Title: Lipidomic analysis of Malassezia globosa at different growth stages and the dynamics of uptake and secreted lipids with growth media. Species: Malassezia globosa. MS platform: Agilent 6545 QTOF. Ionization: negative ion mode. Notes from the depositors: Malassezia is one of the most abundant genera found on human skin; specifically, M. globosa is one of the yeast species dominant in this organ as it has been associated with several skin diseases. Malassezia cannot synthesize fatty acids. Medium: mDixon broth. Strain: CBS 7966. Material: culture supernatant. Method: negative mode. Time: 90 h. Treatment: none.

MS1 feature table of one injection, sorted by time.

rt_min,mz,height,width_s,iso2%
6.39,247.027,9.7e2,9,-
6.42,132.923,9.5e2,8,-
6.43,239.060,1.7e3,4,-
6.43,429.268,1.0e3,3,-
6.43,223.029,1.7e3,4,-
6.43,423.295,1.4e3,3,-
6.43,115.921,1.3e3,4,-
6.43,265.148,1.2e3,4,-
6.43,297.154,1.1e3,3,-
6.43,312.173,9.7e2,6,-
6.44,293.179,2.0e3,5,-
6.44,409.280,1.6e3,4,-
6.44,421.229,1.1e3,4,-
6.45,139.007,1.3e3,5,-
6.45,337.207,9.9e2,5,-
6.46,417.323,9.3e2,6,-
6.47,241.218,1.1e3,3,-
6.49,171.832,9.6e2,6,-
6.51,186.007,1.7e3,8,-
6.52,354.303,1.8e3,3,-
6.52,247.025,1.4e3,6,-
6.52,106.041,1.1e3,5,-
6.52,174.025,1.6e3,8,-
6.52,129.000,9.3e2,9,-
6.53,156.014,1.0e3,9,-
6.53,702.534,9.7e2,2,-
6.56,299.260,2.4e3,4,-
6.58,107.025,1.7e3,5,-
6.58,230.015,9.9e2,7,-
6.59,217.035,9.6e2,6,-
6.59,965.926,9.6e2,4,-
6.59,187.003,1.6e3,7,-
6.59,231.014,9.9e2,10,-
6.61,105.017,2.1e3,4,-
6.62,219.028,1.3e3,8,-
6.62,233.009,2.0e3,12,-
6.62,368.319,1.7e3,3,-
6.63,132.014,1.6e3,7,-
6.64,429.269,1.2e3,3,-
6.64,104.021,1.2e3,4,-
6.65,109.041,1.6e3,7,-
6.66,482.261,1.4e3,4,-
6.66,326.189,1.1e3,5,-
6.66,1001.614,9.5e2,3,-
6.66,439.251,2.2e3,3,40
6.66,438.255,1.9e3,3,-
6.66,483.258,1.8e3,3,-
6.66,293.179,1.7e3,4,-
6.66,467.246,1.3e3,4,-
6.67,133.010,2.1e3,14,-
6.67,417.323,9.8e2,4,-
6.67,132.923,1.3e3,3,-
6.67,223.028,1.3e3,3,-
6.67,466.249,1.1e3,4,-
6.67,423.295,1.1e3,3,-
6.67,239.060,1.0e3,4,-
6.68,139.007,1.3e3,3,-
6.68,303.234,1.1e3,2,-
6.70,103.002,1.5e3,2,-
6.71,284.269,1.2e3,26,-
6.71,218.929,9.8e2,12,-
6.72,218.032,1.3e3,5,-
6.74,247.026,1.6e3,2,-
6.74,231.013,1.1e3,2,-
6.74,176.020,1.1e3,3,-
6.75,156.014,1.3e3,2,-
6.75,190.020,1.2e3,3,-
6.75,230.015,1.1e3,4,-
6.75,186.007,1.4e3,4,-
6.77,221.024,1.1e3,6,-
6.79,207.010,1.0e3,10,-
6.80,206.014,9.5e2,6,-
6.80,202.998,1.1e3,6,-
6.82,232.013,1.7e3,10,-
6.83,234.026,1.1e3,9,-
6.85,249.021,2.0e3,38,-
6.85,284.269,9.8e2,3,-
6.85,115.921,1.2e3,6,-
6.87,394.334,1.6e3,3,-
6.87,174.024,1.7e3,13,-
6.88,132.013,1.6e3,7,-
6.88,159.021,1.0e3,8,-
6.89,174.007,2.6e3,26,-
6.92,129.021,1.7e3,12,-
6.92,219.029,1.4e3,7,-
6.92,112.007,1.1e3,7,-
6.95,103.002,1.5e3,3,-
6.95,267.233,1.5e3,3,-
6.96,146.012,1.6e3,3,-
6.97,514.326,1.4e3,28,-
6.97,148.008,1.0e3,4,-
6.98,230.015,1.0e3,6,-
7.00,201.023,2.0e3,21,-
7.02,488.313,1.5e3,27,-
7.04,175.021,2.4e3,9,-
7.04,235.024,1.0e3,2,-
7.05,305.250,1.8e3,4,-
7.05,220.028,1.1e3,3,-
7.06,128.998,1.1e3,4,-
7.07,113.003,1.5e3,15,-
